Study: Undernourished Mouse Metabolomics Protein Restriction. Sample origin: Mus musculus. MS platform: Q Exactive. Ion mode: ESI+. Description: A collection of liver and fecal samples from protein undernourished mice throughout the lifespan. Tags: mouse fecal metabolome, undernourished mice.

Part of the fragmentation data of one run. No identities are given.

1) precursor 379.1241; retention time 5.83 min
(165.021, 100)
(285.080, 38)
(379.123, 31)
(183.032, 22)
(107.051, 19)
(273.080, 19)
(153.021, 12)
(147.046, 6)
(141.021, 4)
(191.037, 3)
(121.067, 3)
(55.019, 2)
(123.010, 2)

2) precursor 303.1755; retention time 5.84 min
(180.105, 100)
(303.174, 49)
(124.078, 33)
(243.153, 24)
(137.062, 22)
(120.083, 10)
(138.094, 10)
(121.091, 7)
(96.082, 7)
(166.089, 5)
(69.071, 4)
(147.084, 4)
(134.099, 3)
(162.094, 3)

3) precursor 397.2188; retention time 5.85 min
(272.132, 100)
(123.046, 13)
(107.051, 13)
(397.217, 10)
(126.094, 8)
(212.110, 8)
(139.041, 8)
(83.087, 8)
(55.055, 8)
(163.042, 4)
(303.089, 3)
(254.121, 3)
(198.095, 3)
(226.127, 3)

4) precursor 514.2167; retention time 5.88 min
(107.051, 100)
(105.035, 26)
(213.094, 17)
(267.091, 8)
(79.056, 4)
(119.051, 4)
(69.035, 4)
(127.041, 3)
(121.067, 3)
(91.056, 2)
(95.051, 2)

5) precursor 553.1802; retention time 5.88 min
(105.035, 100)
(287.096, 72)
(167.037, 48)
(147.046, 26)
(249.080, 21)
(69.035, 17)
(81.035, 15)
(109.031, 13)
(127.041, 9)
(81.071, 9)
(123.046, 9)
(512.226, 8)
(530.244, 8)
(97.030, 8)

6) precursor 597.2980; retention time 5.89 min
(464.290, 100)
(126.024, 45)
(482.302, 19)
(201.167, 13)
(81.071, 10)
(119.088, 9)
(208.067, 9)
(107.087, 9)
(121.103, 8)
(95.087, 7)
(145.104, 7)
(147.119, 7)
(149.135, 7)
(105.072, 7)

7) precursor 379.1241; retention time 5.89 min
(165.021, 100)
(285.080, 45)
(379.123, 43)
(273.080, 24)
(183.032, 23)
(107.051, 19)
(153.021, 11)
(147.046, 5)
(259.064, 4)
(191.037, 3)
(141.021, 3)
(121.067, 3)
(123.010, 2)

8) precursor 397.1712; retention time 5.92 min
(107.051, 100)
(165.058, 54)
(272.133, 48)
(153.057, 32)
(285.116, 25)
(273.116, 22)
(123.046, 19)
(259.101, 17)
(179.073, 15)
(133.067, 14)
(379.160, 14)
(139.041, 13)
(135.046, 12)
(167.073, 10)

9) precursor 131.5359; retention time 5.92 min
(86.098, 100)
(88.006, 31)
(97.011, 14)
(115.966, 7)
(69.071, 6)

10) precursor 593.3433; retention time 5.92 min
(344.178, 100)
(593.342, 84)
(343.171, 53)
(285.164, 30)
(468.258, 14)
(211.126, 12)
(225.143, 12)
(271.149, 11)
(136.078, 11)
(164.073, 11)
(180.105, 10)
(212.135, 8)
(469.264, 6)
(345.178, 6)

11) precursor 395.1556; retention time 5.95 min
(107.051, 100)
(301.112, 38)
(195.069, 25)
(165.021, 12)
(153.057, 9)
(271.125, 8)
(301.076, 7)
(177.058, 7)
(289.075, 4)
(183.032, 4)
(226.126, 4)
(272.133, 3)
(212.110, 3)
(149.062, 2)

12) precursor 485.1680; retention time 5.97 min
(165.021, 100)
(285.080, 68)
(183.032, 34)
(107.051, 20)
(485.170, 15)
(379.124, 14)
(273.079, 13)
(121.067, 10)
(153.021, 9)
(365.108, 9)
(147.047, 7)
(213.094, 7)
(79.056, 5)
(141.021, 5)

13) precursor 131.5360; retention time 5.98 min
(86.098, 100)
(88.006, 42)
(97.011, 21)
(115.966, 7)
(69.071, 6)
(116.974, 2)

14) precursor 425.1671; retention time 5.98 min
(313.112, 100)
(107.051, 92)
(193.053, 84)
(207.069, 81)
(371.264, 69)
(372.267, 47)
(353.252, 26)
(331.122, 25)
(406.273, 20)
(105.072, 18)
(389.274, 18)
(354.256, 18)
(107.087, 16)
(95.087, 13)

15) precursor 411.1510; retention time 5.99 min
(107.051, 100)
(193.053, 19)
(299.096, 18)
(287.096, 17)
(179.037, 13)
(141.057, 8)
(153.057, 8)
(167.037, 6)
(181.053, 6)
(305.107, 5)
(317.107, 5)
(79.056, 5)
(271.101, 4)
(259.101, 4)

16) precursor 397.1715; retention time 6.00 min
(107.051, 100)
(165.057, 53)
(153.057, 35)
(273.116, 25)
(285.117, 24)
(272.132, 23)
(259.101, 20)
(133.067, 20)
(179.073, 13)
(135.046, 12)
(379.160, 11)
(167.073, 9)
(79.056, 7)
(397.170, 7)

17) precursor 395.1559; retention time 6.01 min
(107.051, 100)
(301.112, 46)
(195.068, 25)
(153.057, 8)
(177.058, 8)
(271.123, 5)
(272.133, 4)
(121.067, 3)
(135.046, 2)

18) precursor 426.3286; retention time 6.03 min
(355.268, 100)
(373.279, 66)
(105.072, 13)
(107.087, 12)
(145.104, 12)
(81.071, 12)
(159.119, 11)
(93.071, 10)
(95.087, 10)
(119.087, 10)
(147.119, 9)
(133.103, 9)
(199.151, 8)
(131.088, 8)

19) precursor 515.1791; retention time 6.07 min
(107.051, 100)
(421.135, 49)
(191.037, 37)
(375.128, 23)
(327.091, 22)
(165.057, 17)
(281.086, 13)
(209.048, 12)
(179.037, 9)
(269.085, 8)
(121.067, 8)
(403.124, 7)
(315.091, 7)
(285.080, 7)

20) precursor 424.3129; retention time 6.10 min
(371.264, 100)
(353.253, 47)
(389.275, 42)
(424.313, 18)
(197.136, 14)
(145.104, 13)
(107.087, 11)
(159.120, 11)
(81.071, 10)
(93.071, 10)
(245.157, 9)
(157.103, 9)
(133.104, 8)
(105.072, 8)

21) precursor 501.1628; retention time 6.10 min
(107.051, 100)
(407.119, 35)
(395.119, 22)
(195.032, 21)
(177.021, 20)
(165.021, 19)
(313.075, 15)
(109.030, 10)
(151.042, 10)
(301.075, 8)
(271.064, 8)
(259.064, 7)
(81.035, 6)
(123.046, 6)

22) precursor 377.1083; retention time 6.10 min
(283.065, 100)
(165.021, 27)
(377.108, 25)
(271.064, 16)
(107.051, 6)
(257.049, 4)
(183.032, 4)
(121.030, 4)
(119.051, 3)
(295.231, 2)
(81.071, 2)
(141.021, 2)
(79.056, 2)
(95.087, 2)

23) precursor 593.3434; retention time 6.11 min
(180.105, 100)
(303.175, 52)
(124.078, 21)
(468.257, 7)
(138.094, 6)
(344.178, 6)
(343.171, 6)
(164.073, 5)
(136.078, 5)
(120.083, 4)
(593.342, 3)
(285.165, 2)
(121.091, 2)
(96.082, 2)

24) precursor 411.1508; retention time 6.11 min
(107.051, 100)
(193.053, 20)
(287.096, 19)
(299.096, 17)
(179.037, 15)
(141.057, 9)
(153.057, 8)
(167.036, 8)
(317.106, 6)
(181.053, 6)
(305.106, 5)
(271.100, 4)
(79.055, 4)
(197.048, 4)

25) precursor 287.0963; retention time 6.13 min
(287.096, 100)
(167.037, 93)
(147.046, 52)
(119.051, 17)
(91.056, 5)
(67.019, 4)
(107.051, 3)
(123.046, 2)
(111.046, 2)

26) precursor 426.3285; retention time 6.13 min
(373.279, 100)
(355.268, 59)
(107.087, 14)
(147.119, 14)
(119.087, 14)
(105.072, 13)
(133.103, 12)
(159.119, 11)
(145.104, 11)
(161.135, 11)
(95.087, 9)
(93.071, 9)
(213.167, 8)
(81.071, 8)

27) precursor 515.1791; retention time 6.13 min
(107.051, 100)
(421.134, 45)
(191.037, 41)
(375.128, 26)
(327.091, 22)
(165.057, 13)
(209.048, 12)
(281.085, 12)
(179.037, 9)
(123.046, 9)
(403.123, 8)
(315.092, 8)
(285.080, 6)
(121.067, 6)

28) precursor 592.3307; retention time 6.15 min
(180.105, 100)
(343.171, 63)
(344.174, 41)
(303.175, 34)
(592.330, 26)
(124.078, 20)
(164.073, 19)
(136.078, 19)
(301.160, 12)
(181.109, 9)
(468.257, 8)
(211.127, 8)
(467.243, 6)
(302.163, 6)

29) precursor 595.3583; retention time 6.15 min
(180.105, 100)
(303.175, 27)
(124.078, 12)
(138.094, 6)
(305.191, 5)
(120.083, 4)
(121.091, 2)
(470.272, 2)
(181.108, 2)
(83.087, 2)

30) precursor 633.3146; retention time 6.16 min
(633.315, 100)
(341.132, 31)
(329.131, 31)
(331.148, 15)
(343.146, 14)
(107.051, 7)
(396.760, 4)
(218.060, 4)

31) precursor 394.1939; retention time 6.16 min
(394.194, 100)
(300.063, 86)
(299.060, 34)
(288.151, 29)
(273.128, 21)
(321.165, 21)
(107.051, 16)
(288.064, 15)
(229.137, 12)
(121.031, 10)
(335.180, 9)
(213.106, 9)
(287.059, 7)
(227.121, 7)

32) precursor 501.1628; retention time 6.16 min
(107.051, 100)
(407.119, 47)
(395.119, 33)
(177.021, 24)
(313.076, 22)
(165.021, 16)
(195.032, 15)
(109.030, 11)
(151.042, 10)
(301.076, 9)
(271.064, 8)
(255.070, 6)
(123.046, 6)
(191.037, 5)

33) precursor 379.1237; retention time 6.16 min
(165.021, 100)
(285.080, 56)
(273.080, 25)
(107.051, 19)
(183.032, 17)
(153.021, 12)
(147.047, 5)
(141.021, 3)
(123.010, 2)
(191.037, 2)
(379.121, 2)

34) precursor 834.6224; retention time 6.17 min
(373.279, 100)
(355.268, 35)
(426.327, 11)
(391.290, 8)
(147.119, 8)
(107.087, 8)
(119.088, 7)
(159.119, 7)
(105.072, 7)
(133.103, 6)
(213.167, 6)
(145.104, 6)
(247.172, 6)
(161.135, 6)

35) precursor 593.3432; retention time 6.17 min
(180.105, 100)
(303.175, 49)
(124.078, 21)
(468.256, 6)
(138.094, 6)
(344.178, 6)
(343.171, 5)
(136.078, 5)
(164.073, 5)
(120.083, 4)
(121.090, 2)
(136.114, 2)

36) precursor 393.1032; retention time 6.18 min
(299.060, 100)
(287.060, 17)
(393.103, 15)
(107.051, 11)
(121.030, 9)
(165.021, 4)
(141.021, 2)
(243.070, 2)
(179.037, 2)

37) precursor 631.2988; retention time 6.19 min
(631.299, 100)
(329.131, 34)
(341.132, 33)
(506.211, 8)
(107.051, 5)
(492.664, 4)
(153.021, 4)
(533.428, 4)
(131.155, 3)
(213.132, 3)
(274.908, 3)
(114.139, 3)
(86.032, 3)
(302.989, 3)

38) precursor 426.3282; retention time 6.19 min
(373.279, 100)
(355.268, 92)
(147.119, 13)
(119.087, 13)
(107.087, 13)
(105.072, 13)
(145.104, 13)
(133.103, 11)
(213.167, 11)
(161.135, 10)
(159.119, 10)
(93.071, 9)
(81.071, 8)
(95.087, 7)

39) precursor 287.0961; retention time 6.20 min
(287.096, 100)
(167.037, 83)
(147.046, 46)
(107.051, 16)
(119.051, 15)
(181.053, 11)
(139.041, 8)
(91.056, 5)
(163.042, 4)
(67.019, 4)
(123.046, 3)
(111.046, 3)
(193.053, 2)
(185.048, 2)

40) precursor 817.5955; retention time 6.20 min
(373.279, 100)
(355.268, 63)
(107.087, 15)
(145.104, 12)
(133.103, 11)
(119.088, 11)
(147.119, 11)
(213.167, 10)
(159.119, 10)
(95.087, 9)
(93.072, 9)
(81.071, 8)
(105.072, 7)
(211.151, 7)

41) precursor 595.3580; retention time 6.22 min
(180.105, 100)
(303.175, 31)
(124.078, 11)
(305.191, 6)
(138.094, 5)
(120.083, 3)
(470.272, 3)

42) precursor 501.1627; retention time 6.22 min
(107.051, 100)
(407.119, 33)
(395.118, 24)
(177.021, 22)
(195.032, 19)
(313.075, 17)
(165.021, 15)
(151.042, 10)
(109.030, 10)
(271.064, 9)
(301.075, 6)
(123.046, 5)
(191.037, 5)
(255.069, 5)

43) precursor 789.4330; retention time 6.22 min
(107.051, 100)
(287.096, 54)
(181.052, 47)
(381.139, 34)
(139.041, 20)
(163.042, 17)
(275.096, 12)
(193.053, 5)
(169.052, 5)
(233.085, 3)
(269.085, 2)

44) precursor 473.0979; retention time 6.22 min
(179.037, 100)
(379.054, 67)
(367.053, 33)
(107.051, 28)
(287.095, 25)
(197.048, 25)
(167.036, 23)
(149.026, 16)
(299.095, 15)
(147.047, 10)
(121.030, 7)
(79.055, 4)
(93.072, 3)
(95.051, 3)

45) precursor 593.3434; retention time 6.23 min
(180.105, 100)
(303.175, 49)
(124.078, 21)
(138.094, 7)
(468.256, 6)
(344.178, 6)
(343.170, 5)
(120.083, 4)
(136.078, 4)
(164.073, 4)
(285.164, 3)
(593.343, 3)
(121.091, 2)
(136.114, 2)

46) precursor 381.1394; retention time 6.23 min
(107.051, 100)
(287.096, 53)
(181.052, 40)
(139.041, 19)
(163.042, 18)
(275.096, 15)
(169.052, 5)
(193.053, 5)
(165.021, 3)
(233.084, 2)
(79.056, 2)

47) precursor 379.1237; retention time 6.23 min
(165.021, 100)
(285.080, 62)
(273.080, 30)
(183.032, 24)
(107.051, 24)
(153.021, 12)
(147.046, 8)
(141.021, 3)
(379.123, 3)
(123.010, 2)
(191.036, 2)
(121.067, 2)
(55.019, 2)
(137.026, 2)

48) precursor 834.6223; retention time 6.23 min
(373.279, 100)
(355.268, 69)
(426.328, 22)
(145.104, 10)
(159.120, 10)
(107.087, 9)
(391.291, 9)
(147.119, 9)
(119.087, 7)
(105.072, 7)
(213.167, 7)
(133.103, 7)
(93.072, 6)
(95.087, 6)

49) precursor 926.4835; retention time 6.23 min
(373.280, 100)
(107.051, 80)
(355.269, 61)
(501.160, 50)
(407.119, 30)
(195.032, 18)
(426.329, 18)
(107.087, 17)
(395.117, 15)
(161.135, 14)
(119.087, 12)
(391.292, 12)
(147.119, 11)
(271.062, 11)

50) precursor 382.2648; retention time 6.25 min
(107.051, 100)
(288.099, 62)
(108.054, 47)
(181.052, 43)
(182.056, 29)
(287.096, 27)
(139.041, 24)
(319.196, 20)
(276.100, 17)
(165.094, 16)
(163.042, 13)
(140.045, 12)
(301.184, 11)
(164.045, 9)

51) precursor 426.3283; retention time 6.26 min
(355.269, 100)
(373.279, 57)
(145.103, 12)
(159.120, 11)
(119.088, 11)
(107.087, 10)
(213.167, 10)
(95.087, 10)
(105.072, 9)
(147.119, 8)
(81.071, 8)
(133.104, 8)
(93.072, 8)
(199.151, 8)

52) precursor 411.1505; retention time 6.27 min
(123.046, 100)
(153.057, 61)
(366.215, 34)
(317.107, 30)
(177.094, 26)
(107.051, 24)
(75.028, 23)
(195.068, 22)
(305.107, 22)
(177.057, 19)
(141.057, 19)
(165.058, 17)
(137.062, 14)
(299.094, 11)

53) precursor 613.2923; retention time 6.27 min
(462.274, 100)
(126.024, 68)
(480.285, 64)
(498.296, 43)
(337.257, 34)
(209.136, 26)
(319.247, 21)
(227.147, 20)
(516.307, 17)
(199.152, 15)
(208.067, 13)
(159.119, 13)
(157.104, 12)
(213.167, 12)

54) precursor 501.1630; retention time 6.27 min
(107.051, 100)
(407.119, 36)
(395.119, 30)
(195.032, 22)
(177.021, 20)
(165.021, 14)
(313.075, 14)
(109.030, 10)
(151.042, 8)
(123.046, 7)
(271.064, 6)
(301.075, 6)
(95.051, 6)
(79.056, 5)

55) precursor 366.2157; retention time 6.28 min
(75.028, 100)
(177.094, 95)
(137.062, 69)
(366.215, 46)
(92.054, 32)
(230.161, 25)
(163.078, 21)
(257.158, 15)
(191.109, 15)
(149.099, 13)
(121.066, 10)
(189.094, 10)
(69.071, 10)
(318.211, 9)

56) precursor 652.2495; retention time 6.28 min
(105.035, 100)
(371.118, 17)
(107.051, 14)
(353.107, 12)
(95.051, 3)

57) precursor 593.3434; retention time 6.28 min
(180.105, 100)
(303.175, 53)
(344.178, 22)
(124.078, 21)
(593.343, 16)
(343.170, 12)
(468.256, 8)
(285.163, 7)
(138.094, 7)
(164.073, 6)
(136.078, 5)
(120.083, 3)
(121.090, 3)
(211.126, 3)

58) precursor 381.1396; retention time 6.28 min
(107.051, 100)
(287.096, 51)
(181.052, 36)
(139.041, 22)
(163.042, 19)
(275.096, 18)
(193.053, 5)
(169.052, 4)
(287.128, 3)
(381.140, 3)
(79.055, 3)
(233.083, 2)
(165.022, 2)

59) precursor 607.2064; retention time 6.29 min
(107.051, 100)
(407.119, 38)
(195.032, 27)
(213.095, 27)
(177.021, 22)
(165.021, 20)
(313.076, 19)
(301.076, 15)
(395.119, 15)
(109.030, 10)
(151.042, 10)
(271.064, 8)
(123.046, 7)
(365.108, 6)

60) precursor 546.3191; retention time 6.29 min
(413.311, 100)
(395.301, 27)
(95.087, 15)
(107.087, 11)
(81.071, 10)
(119.088, 10)
(229.162, 9)
(109.103, 9)
(133.103, 8)
(157.103, 7)
(159.120, 7)
(69.071, 6)
(171.119, 6)
(243.178, 6)

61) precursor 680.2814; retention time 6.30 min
(105.035, 100)
(371.118, 35)
(353.107, 22)
(107.051, 6)
(254.251, 6)
(165.021, 6)
(285.081, 4)
(95.051, 3)
(183.032, 3)
(231.068, 2)
(272.263, 2)

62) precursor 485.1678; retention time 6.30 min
(165.021, 100)
(285.080, 74)
(183.032, 26)
(213.094, 20)
(107.051, 14)
(391.123, 9)
(195.032, 8)
(273.080, 8)
(153.021, 7)
(177.021, 6)
(379.122, 5)
(109.030, 4)
(141.020, 4)
(297.080, 4)

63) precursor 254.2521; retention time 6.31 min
(254.252, 100)
(55.055, 13)
(224.241, 13)
(56.051, 12)
(69.071, 12)
(67.055, 12)
(81.071, 11)
(57.071, 9)
(83.087, 8)
(97.104, 6)
(95.087, 6)
(93.072, 5)
(150.901, 4)
(72.932, 4)

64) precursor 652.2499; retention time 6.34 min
(105.035, 100)
(371.118, 22)
(353.107, 16)
(95.051, 3)
(107.051, 3)

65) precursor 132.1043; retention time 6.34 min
(86.098, 100)
(88.006, 31)
(89.003, 19)
(97.011, 16)
(98.009, 11)
(115.966, 7)
(69.071, 5)
(117.961, 3)
(132.104, 2)
(79.000, 2)

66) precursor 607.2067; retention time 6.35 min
(107.051, 100)
(407.119, 36)
(213.094, 28)
(165.021, 27)
(195.032, 26)
(177.021, 24)
(313.075, 19)
(301.075, 15)
(395.119, 15)
(151.042, 14)
(109.030, 11)
(271.065, 8)
(183.032, 7)
(365.107, 7)

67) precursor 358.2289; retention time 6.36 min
(57.071, 100)
(295.194, 43)
(239.131, 29)
(277.185, 12)
(109.067, 10)
(267.200, 10)
(95.051, 9)
(221.120, 9)
(119.088, 8)
(95.087, 7)
(81.072, 6)
(119.154, 6)

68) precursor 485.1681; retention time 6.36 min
(165.021, 100)
(285.080, 68)
(183.032, 28)
(213.095, 26)
(107.051, 12)
(273.080, 10)
(391.124, 9)
(177.021, 7)
(119.051, 7)
(195.031, 7)
(153.021, 6)
(379.124, 5)
(147.046, 4)
(297.080, 4)

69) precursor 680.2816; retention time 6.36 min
(105.035, 100)
(371.118, 35)
(353.107, 18)
(165.021, 14)
(107.051, 11)
(195.031, 6)
(183.031, 5)
(285.080, 5)
(109.030, 4)
(408.122, 4)
(116.844, 3)

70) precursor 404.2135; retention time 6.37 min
(105.072, 100)
(121.067, 39)
(93.071, 20)
(69.035, 13)
(129.057, 5)
(83.050, 5)
(85.030, 5)
(57.035, 4)
(147.067, 4)
(267.127, 3)
(111.046, 3)
(81.035, 3)
(91.056, 3)
(55.055, 3)

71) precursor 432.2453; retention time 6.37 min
(105.072, 100)
(121.067, 28)
(93.071, 11)
(387.186, 9)
(69.035, 7)
(267.126, 6)
(111.046, 4)
(85.030, 3)
(119.087, 3)
(129.057, 3)
(83.050, 3)
(147.068, 3)
(91.056, 3)
(95.087, 3)

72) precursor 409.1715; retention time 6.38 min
(107.051, 100)
(315.128, 59)
(209.084, 37)
(191.073, 15)
(167.073, 12)
(297.116, 3)
(153.057, 3)
(125.062, 2)
(355.266, 2)
(163.078, 2)

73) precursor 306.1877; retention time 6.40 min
(151.078, 100)
(306.187, 55)
(150.070, 17)
(191.110, 14)
(162.070, 11)
(288.176, 9)
(123.082, 8)
(126.106, 7)
(270.165, 7)
(122.074, 6)
(95.087, 5)
(164.086, 4)
(107.051, 4)
(178.065, 3)

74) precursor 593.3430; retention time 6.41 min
(593.342, 100)
(344.178, 99)
(343.170, 63)
(180.104, 38)
(285.164, 30)
(164.072, 18)
(225.142, 15)
(303.175, 14)
(211.127, 14)
(136.078, 13)
(468.250, 12)
(212.135, 11)
(469.265, 10)
(270.142, 9)

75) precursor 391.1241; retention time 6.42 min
(391.123, 100)
(359.096, 12)
(121.030, 11)
(242.061, 4)
(241.053, 3)
(270.057, 3)
(285.080, 2)
(213.058, 2)
(355.270, 2)
(239.037, 2)
(283.065, 2)
(107.051, 1)
(373.279, 1)
(257.048, 1)

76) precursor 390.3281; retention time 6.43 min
(121.030, 100)
(359.097, 97)
(241.053, 38)
(242.061, 29)
(213.058, 28)
(239.038, 19)
(285.081, 18)
(270.056, 16)
(107.051, 15)
(283.064, 15)
(95.087, 9)
(205.999, 8)
(271.061, 8)
(79.056, 7)

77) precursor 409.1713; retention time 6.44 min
(107.051, 100)
(315.128, 62)
(209.084, 39)
(167.073, 14)
(191.073, 14)
(153.057, 3)
(297.117, 3)
(221.084, 3)

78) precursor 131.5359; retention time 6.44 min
(86.098, 100)
(88.006, 52)
(97.011, 24)
(115.966, 8)
(69.071, 6)
(116.974, 4)
(79.000, 3)

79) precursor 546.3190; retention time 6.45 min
(413.311, 100)
(466.359, 55)
(395.300, 40)
(159.119, 14)
(145.103, 13)
(95.087, 8)
(97.103, 8)
(107.087, 8)
(81.071, 7)
(157.104, 7)
(93.071, 7)
(105.072, 7)
(133.103, 6)
(269.195, 6)

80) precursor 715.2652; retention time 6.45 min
(107.051, 100)
(123.046, 84)
(457.171, 76)
(163.042, 70)
(119.051, 54)
(213.094, 51)
(257.084, 48)
(151.041, 45)
(409.133, 38)
(91.056, 22)
(181.052, 20)
(269.085, 19)
(351.130, 18)
(135.046, 18)

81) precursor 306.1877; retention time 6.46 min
(151.078, 100)
(306.187, 60)
(191.110, 17)
(150.070, 16)
(162.070, 13)
(288.176, 11)
(123.082, 10)
(126.106, 8)
(270.165, 7)
(164.086, 5)
(95.087, 5)
(122.075, 4)
(107.051, 4)
(255.142, 4)

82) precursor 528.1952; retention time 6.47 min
(105.035, 100)
(107.051, 40)
(267.091, 21)
(69.035, 10)
(127.041, 8)
(151.041, 7)
(121.067, 6)
(231.069, 5)
(249.080, 5)
(95.051, 3)
(79.055, 3)
(97.030, 3)
(133.030, 2)
(107.087, 2)

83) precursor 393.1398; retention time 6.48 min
(376.265, 100)
(179.037, 87)
(287.096, 32)
(299.096, 28)
(393.140, 26)
(167.037, 25)
(57.071, 24)
(197.048, 20)
(107.051, 20)
(149.026, 17)
(147.046, 16)
(121.030, 9)
(302.191, 8)
(209.132, 7)

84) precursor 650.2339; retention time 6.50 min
(105.035, 100)
(371.118, 15)
(353.107, 14)
(95.051, 3)

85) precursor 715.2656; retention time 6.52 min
(107.051, 100)
(163.042, 83)
(123.046, 83)
(457.173, 72)
(119.051, 54)
(257.085, 42)
(213.095, 39)
(151.041, 38)
(409.134, 32)
(135.046, 22)
(269.085, 19)
(91.056, 18)
(351.127, 16)
(391.124, 16)

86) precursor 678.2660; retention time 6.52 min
(105.035, 100)
(131.051, 63)
(371.120, 12)
(103.056, 10)
(397.134, 10)
(379.123, 8)
(353.108, 7)
(107.051, 5)
(249.078, 4)
(596.351, 3)
(69.035, 3)
(558.655, 3)
(300.147, 3)
(155.188, 3)

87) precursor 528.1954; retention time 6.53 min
(105.035, 100)
(107.051, 39)
(267.091, 23)
(121.067, 13)
(69.035, 9)
(127.041, 8)
(193.053, 4)
(151.042, 3)
(79.056, 3)
(67.055, 3)
(119.088, 3)
(313.112, 3)
(231.069, 3)
(227.073, 3)

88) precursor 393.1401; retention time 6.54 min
(179.037, 100)
(299.096, 57)
(287.096, 36)
(167.037, 20)
(107.051, 18)
(197.048, 15)
(149.026, 14)
(147.046, 11)
(121.030, 7)
(376.265, 7)
(205.053, 3)
(95.051, 3)
(119.051, 2)
(151.042, 2)

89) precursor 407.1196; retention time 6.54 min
(313.076, 100)
(301.075, 26)
(283.064, 25)
(193.053, 25)
(107.051, 15)
(407.116, 15)
(121.030, 10)
(313.109, 5)
(227.074, 4)
(81.071, 3)
(298.052, 3)
(79.055, 3)
(149.026, 3)
(67.055, 3)

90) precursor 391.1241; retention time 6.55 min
(297.081, 100)
(285.081, 29)
(391.124, 25)
(267.069, 23)
(179.037, 12)
(121.030, 12)
(107.051, 7)
(149.026, 7)
(203.037, 6)
(239.038, 4)
(271.064, 3)
(81.035, 3)

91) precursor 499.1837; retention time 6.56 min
(191.037, 100)
(405.139, 69)
(311.096, 31)
(209.048, 28)
(179.037, 22)
(285.080, 14)
(107.051, 11)
(123.046, 8)
(299.096, 6)
(95.051, 5)
(121.067, 4)
(267.070, 2)
(55.019, 2)
(217.053, 2)
